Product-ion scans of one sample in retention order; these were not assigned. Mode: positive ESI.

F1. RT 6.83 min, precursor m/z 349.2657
163.110 999
167.102 587
209.148 674
223.208 787
238.152 712
255.055 687
290.971 562
347.094 562
347.203 587
347.263 612

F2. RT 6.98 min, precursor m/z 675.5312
220.933 87
325.058 59
349.177 999
349.236 97
350.178 213
351.185 68
353.159 60
389.827 66
663.483 77
673.302 85

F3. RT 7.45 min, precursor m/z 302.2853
177.115 388
181.125 487
190.081 999
192.941 462
241.040 512
245.061 355
256.892 413
270.770 446
299.712 413
300.201 578

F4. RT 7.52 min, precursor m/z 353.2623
171.003 62
189.015 245
190.016 50
271.093 999
272.096 178

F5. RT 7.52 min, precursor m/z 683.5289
189.015 146
271.093 209
272.096 42
353.172 999
354.175 244

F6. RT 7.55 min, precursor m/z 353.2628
171.004 38
189.015 320
271.093 999
272.098 102

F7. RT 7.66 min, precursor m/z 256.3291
142.131 833
163.154 796
188.198 999
208.939 906
210.896 796
213.000 814
214.221 814
226.015 740
233.240 851
239.152 814

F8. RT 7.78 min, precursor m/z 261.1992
135.967 486
157.972 555
192.058 694
216.946 569
245.223 528
258.279 583
259.078 722
259.142 555
259.285 999
261.200 694

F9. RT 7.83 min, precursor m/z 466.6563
141.124 928
165.022 803
170.892 857
214.253 767
320.899 749
401.962 785
418.169 803
424.090 981
447.408 999
464.300 821

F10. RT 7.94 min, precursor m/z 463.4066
243.115 877
249.116 999
257.129 755
295.195 999
323.682 795
325.292 958
327.938 836
395.311 877
395.359 958
411.344 877

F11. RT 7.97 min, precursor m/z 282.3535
100.080 302
111.086 522
128.106 258
135.119 590
149.130 297
177.187 317
179.176 258
247.244 404
265.252 999
266.296 336

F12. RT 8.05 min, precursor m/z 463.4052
111.044 909
133.026 850
206.008 671
232.865 790
244.106 716
270.980 641
312.220 701
325.065 626
373.718 731
461.326 999

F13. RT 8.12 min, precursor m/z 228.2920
95.084 688
115.132 934
137.965 720
145.925 753
163.932 753
169.969 671
188.924 688
194.950 590
204.964 753
210.223 999

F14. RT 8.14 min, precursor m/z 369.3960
101.002 661
144.094 999
185.989 645
189.016 845
227.132 691
302.006 645
327.174 691
331.109 630
366.337 737
367.408 645

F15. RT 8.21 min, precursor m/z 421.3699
128.960 490
153.053 481
201.079 435
203.073 500
216.922 657
218.919 425
242.137 509
258.126 472
355.179 472
419.275 999

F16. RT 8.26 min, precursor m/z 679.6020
226.951 999
249.145 580
268.132 567
323.196 580
324.891 740
376.332 506
563.899 567
640.146 555
676.627 580
677.490 506

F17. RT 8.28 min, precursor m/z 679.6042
219.172 821
226.962 963
227.844 892
247.208 910
268.129 802
365.989 856
461.134 999
507.157 856
522.595 856
541.815 821

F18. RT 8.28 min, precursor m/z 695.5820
220.934 999
284.992 802
305.181 851
306.284 753
324.056 835
401.943 786
422.875 753
469.250 753
492.891 786
693.479 983

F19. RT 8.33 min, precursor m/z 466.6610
265.964 810
331.169 620
379.993 632
397.063 658
433.374 835
439.285 658
462.027 822
462.515 632
463.775 999
464.294 999

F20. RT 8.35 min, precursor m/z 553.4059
105.069 306
156.885 346
171.059 360
281.903 320
359.852 320
419.176 506
421.205 340
421.259 333
518.341 419
551.352 999

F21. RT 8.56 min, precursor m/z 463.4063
129.053 732
155.098 849
226.956 815
242.283 683
341.214 683
363.280 899
438.343 832
439.043 683
443.265 732
461.331 999

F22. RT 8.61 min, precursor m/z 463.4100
132.984 949
147.078 616
220.935 882
242.282 649
277.248 732
281.055 833
393.195 649
403.865 666
437.864 683
461.224 999

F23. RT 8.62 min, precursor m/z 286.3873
154.079 401
189.128 467
209.873 409
220.933 999
225.992 409
252.135 442
260.283 393
268.295 647
284.293 909
284.329 631

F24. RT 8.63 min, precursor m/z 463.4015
135.966 983
158.963 714
348.847 634
393.200 999
455.332 603
460.305 952

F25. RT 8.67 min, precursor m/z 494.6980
133.088 766
165.095 932
209.104 766
226.952 999
230.928 816
242.283 799
286.138 816
321.246 799
356.290 766
459.285 766

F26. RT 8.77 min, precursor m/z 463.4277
221.125 506
242.279 999
243.285 590
295.191 890
317.044 542
334.047 698
334.200 674
393.313 518
418.846 542
449.323 650

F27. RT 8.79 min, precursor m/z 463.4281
177.096 999
211.088 799
307.187 763
320.256 781
331.228 745
331.749 799
334.153 927
354.224 672
363.436 763
415.242 981

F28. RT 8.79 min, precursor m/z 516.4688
163.145 219
220.093 123
221.224 176
239.235 999
240.241 366
241.241 106
257.246 824
258.250 246
275.259 308
303.167 121

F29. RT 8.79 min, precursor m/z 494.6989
151.119 774
243.282 687
258.072 637
270.312 999
419.282 637
430.294 912
437.234 599
455.310 612
482.268 599
492.305 887

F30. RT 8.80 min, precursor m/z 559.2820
150.123 42
276.176 53
280.282 46
301.062 43
301.211 999
302.212 300
302.275 47
303.162 41
317.208 46
319.238 47

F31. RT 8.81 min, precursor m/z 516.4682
174.126 740
202.122 740
212.119 544
230.127 580
240.240 999
258.242 722
261.105 544
344.180 731
385.204 865
508.867 544

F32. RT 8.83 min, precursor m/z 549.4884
111.073 696
161.088 645
226.949 582
237.150 645
239.085 620
332.235 645
371.094 594
377.200 733
415.274 999
546.388 658

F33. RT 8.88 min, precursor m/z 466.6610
201.909 314
240.888 335
242.284 321
330.909 399
355.190 399
405.979 385
449.327 328
463.299 500
463.783 321
464.307 999

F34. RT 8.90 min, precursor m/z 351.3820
177.109 115
180.183 135
236.027 120
293.280 181
302.253 176
303.227 118
303.266 400
331.301 198
349.182 999
349.235 185

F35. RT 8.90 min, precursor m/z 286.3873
144.134 136
146.119 118
212.879 118
218.128 110
220.930 112
254.000 112
267.159 136
268.113 99
268.301 199
284.293 999

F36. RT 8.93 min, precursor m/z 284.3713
111.116 744
119.962 763
121.106 999
173.185 872
209.138 908
212.202 781
218.919 690
218.940 763
223.937 690
239.146 835

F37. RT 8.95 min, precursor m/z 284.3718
100.076 392
117.110 485
121.113 541
144.096 420
149.134 999
163.150 383
167.160 551
172.171 476
265.214 532
265.250 392

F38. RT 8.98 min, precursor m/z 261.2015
151.984 437
173.104 494
176.982 471
187.051 414
234.208 402
259.077 482
259.102 999
259.276 770

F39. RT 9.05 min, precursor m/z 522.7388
188.038 561
227.139 520
270.314 999
289.125 520
296.946 711
312.184 575
317.203 561
327.929 657
485.365 534
520.584 876

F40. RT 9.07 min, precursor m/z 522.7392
252.881 586
270.308 959
275.891 586
301.117 626
310.193 546
485.791 533
499.856 533
503.299 893
520.386 573
520.576 999

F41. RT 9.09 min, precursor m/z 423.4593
239.149 842
313.884 862
333.189 999
336.171 764
349.229 764
355.122 744
376.904 823
399.811 901
404.324 901
421.380 940

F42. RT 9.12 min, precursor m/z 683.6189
225.107 463
226.948 568
339.246 557
345.909 515
394.980 452
424.349 473
585.254 463
629.378 505
638.069 473
680.499 999

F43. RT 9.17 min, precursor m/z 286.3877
122.004 753
130.895 999
144.096 802
155.088 606
161.866 721
185.045 589
215.102 655
249.179 802
284.298 786
284.335 606

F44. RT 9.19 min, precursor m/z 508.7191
128.958 999
173.098 832
174.139 777
179.071 805
226.950 652
337.211 777
453.228 805
464.511 652
465.254 971
465.284 666

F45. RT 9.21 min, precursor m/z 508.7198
66.020 852
173.075 786
203.073 918
226.947 901
256.294 852
288.925 885
411.240 868
439.157 786
441.277 901
442.326 999

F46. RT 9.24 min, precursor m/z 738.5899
160.112 396
209.034 414
226.952 999
362.927 549
366.214 414
375.279 432
378.830 414
459.874 432
532.834 450
548.252 405

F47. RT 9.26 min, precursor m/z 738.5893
226.950 999
233.071 587
233.189 562
328.968 687
362.940 712
468.811 612
520.859 662
668.442 762
735.374 624
735.465 849

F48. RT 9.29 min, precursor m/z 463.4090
189.164 848
199.162 811
270.315 829
324.174 867
324.859 829
324.945 923
334.113 867
335.278 999
355.209 773
463.414 905

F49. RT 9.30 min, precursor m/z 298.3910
252.878 70
256.264 999
257.241 57
257.268 207
260.128 62

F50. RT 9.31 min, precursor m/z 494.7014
226.948 999
250.910 391
263.050 374
270.324 669
288.918 487
351.191 417
362.924 591
424.881 400
425.230 374
492.550 426

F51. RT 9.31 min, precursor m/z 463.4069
164.058 999
208.106 706
210.036 723
236.136 723
327.950 999
372.270 809
393.205 740
395.078 723
420.381 706
461.311 861

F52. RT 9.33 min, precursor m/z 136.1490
98.960 406
106.066 445
107.073 544
120.042 386
120.079 692
121.088 999
122.094 811
134.072 564
134.095 455
134.113 475

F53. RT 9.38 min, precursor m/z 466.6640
200.954 403
243.289 346
247.993 363
288.914 419
330.954 379
344.883 355
384.848 427
427.316 379
463.269 999
463.776 532

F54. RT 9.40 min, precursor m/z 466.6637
158.960 607
320.257 535
329.171 785
331.878 630
331.921 559
362.918 892
392.403 559
463.291 607
463.779 999
464.273 714

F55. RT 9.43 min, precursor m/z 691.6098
158.970 799
276.935 799
301.164 860
331.233 922
338.194 999
376.273 907
384.243 784
447.247 707
567.930 768
644.249 784

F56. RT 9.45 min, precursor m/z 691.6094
242.929 768
247.088 903
299.078 807
335.218 788
338.194 999
391.183 826
397.842 807
476.300 845
618.454 883
645.229 768

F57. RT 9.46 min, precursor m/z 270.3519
129.046 841
135.002 911
158.123 718
183.103 999
222.145 701
230.225 736
253.054 718
254.858 683
268.262 631

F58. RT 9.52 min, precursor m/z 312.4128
148.083 710
149.128 552
170.993 473
201.077 605
234.173 460
271.258 500
302.826 500
310.308 999

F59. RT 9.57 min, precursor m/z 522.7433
270.313 752
271.310 432
320.855 488
335.231 464
344.671 408
370.266 416
425.228 440
520.314 528
520.395 552
520.577 999

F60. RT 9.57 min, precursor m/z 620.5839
177.111 999
257.246 714
265.160 767
331.185 838
334.892 874
551.347 838
584.859 785
609.420 838
610.427 749
618.071 981

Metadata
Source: Cyanobacteria
Instrument: maXis
Study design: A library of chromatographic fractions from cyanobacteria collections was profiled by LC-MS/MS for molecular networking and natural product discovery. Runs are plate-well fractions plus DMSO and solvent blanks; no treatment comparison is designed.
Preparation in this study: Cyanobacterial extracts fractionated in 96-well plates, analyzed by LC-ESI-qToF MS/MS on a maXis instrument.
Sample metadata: method: LC-ESI-qToF MS/MS, maXis
Study: Cyanobacteria
